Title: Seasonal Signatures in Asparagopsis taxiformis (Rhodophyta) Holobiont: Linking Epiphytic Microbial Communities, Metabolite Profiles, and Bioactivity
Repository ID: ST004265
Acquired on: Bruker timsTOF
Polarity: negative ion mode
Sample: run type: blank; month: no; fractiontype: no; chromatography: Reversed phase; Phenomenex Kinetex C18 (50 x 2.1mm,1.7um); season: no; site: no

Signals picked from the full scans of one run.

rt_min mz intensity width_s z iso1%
4.44 578.954 2.1e3 14 - -
4.44 447.009 2.0e3 15 - -
4.44 367.024 1.7e3 10 - -
4.44 594.924 1.6e3 12 - -
4.44 600.935 1.5e3 10 - -
4.50 293.176 2.9e5 7 1 19
4.50 236.106 9.5e4 7 1 14
4.50 221.155 5.3e4 7 1 16
4.50 220.147 2.4e4 8 - -
4.50 315.158 2.0e4 7 1 21
4.50 355.151 1.1e4 7 - -
4.50 461.115 7.6e3 7 - -
4.50 309.171 7.5e3 10 1 16
4.50 377.159 6.7e3 7 - -
4.50 527.087 6.3e3 7 - -
4.50 421.123 5.3e3 5 - -
4.50 375.179 4.1e3 5 - -
4.50 397.161 3.3e3 5 - -
4.50 364.052 3.1e3 6 - -
4.50 545.097 1.8e3 5 - -
4.52 567.079 4.0e3 8 - -
4.52 633.052 3.5e3 5 - -
4.60 364.875 2.5e3 23 - -
4.60 344.879 2.5e3 27 - -
4.60 204.971 1.9e3 117 - -
4.62 157.124 2.0e4 5 1 12
4.64 311.893 2.3e3 20 - -
4.65 458.829 1.7e3 32 - -
4.67 397.860 2.1e3 18 - -
4.67 262.908 1.5e3 10 - -
4.69 162.960 3.7e3 107 - -
4.71 367.883 3.0e3 27 - -
4.71 310.936 2.3e3 121 - -
4.71 237.099 1.8e3 13 - -
4.72 245.155 8.3e3 8 1 20
4.72 144.976 7.7e3 20 - -
4.72 447.135 4.1e3 4 - -
4.72 161.101 2.6e3 26 - -
4.74 417.858 2.6e3 19 - -
4.74 291.896 2.6e3 25 - -
4.76 400.869 1.8e4 39 1 9
4.76 100.986 7.5e3 43 - -
4.76 350.871 4.7e3 45 - -
4.76 408.856 1.9e3 18 - -
4.76 246.943 1.8e3 48 - -
4.76 416.900 1.6e3 36 - -
4.77 334.897 1.9e4 46 - -
4.77 122.968 1.1e4 92 - -
4.77 312.915 7.9e3 49 - -
4.77 416.843 4.7e3 40 - -
4.77 434.847 3.4e3 33 - -
4.79 294.904 1.6e4 49 - -
4.79 206.950 1.2e4 93 - -
4.79 270.943 2.4e3 116 - -
4.79 450.841 1.8e3 17 - -
4.81 228.932 1.9e4 92 - -
4.81 376.907 2.6e3 85 - -
4.83 188.940 3.3e4 92 - -
4.83 209.155 1.4e4 7 1 16
4.83 308.187 5.8e3 7 - -
4.83 506.833 4.8e3 42 - -
4.83 204.913 4.8e3 90 - -
4.83 244.906 4.2e3 56 - -
4.83 140.978 4.1e3 81 - -
4.85 440.861 7.8e3 40 - -
4.85 347.887 3.5e3 22 - -
4.85 352.864 3.2e3 61 - -
4.85 612.798 3.0e3 40 - -
4.85 456.835 2.9e3 45 - -
4.85 166.958 2.4e3 98 - -
4.85 522.807 2.1e3 35 - -
4.85 425.846 1.5e3 16 - -
4.89 171.139 1.0e4 7 - -
4.89 269.212 4.4e3 7 - -
4.89 546.826 2.5e3 37 - -
4.91 235.122 7.5e4 6 1 14
4.91 221.155 4.4e4 6 1 17
4.91 292.192 3.6e4 6 1 19
4.91 352.214 7.4e3 6 - -
4.91 207.139 5.2e3 6 - -
4.91 328.169 4.7e3 7 - -
4.91 310.878 4.5e3 52 - -
4.91 241.217 2.7e3 22 - -
4.94 277.185 3.6e4 8 1 17
4.94 206.155 1.2e4 7 - -
4.94 423.142 2.9e3 5 - -
4.94 317.177 2.2e3 6 - -
4.94 562.800 1.6e3 26 - -
4.96 290.177 2.9e3 9 - -
4.96 184.968 2.1e3 51 - -
4.98 223.028 5.4e3 6 - -
5.00 265.148 1.9e4 5 - -
5.00 297.153 9.9e3 6 1 20
5.02 244.876 1.5e3 19 - -
5.04 291.200 3.1e4 8 1 16
5.04 212.075 3.0e3 5 - -
5.06 594.965 7.8e3 6 - -
5.06 331.193 2.3e3 5 - -
5.06 437.157 1.9e3 5 - -
5.08 271.229 7.0e3 8 - -
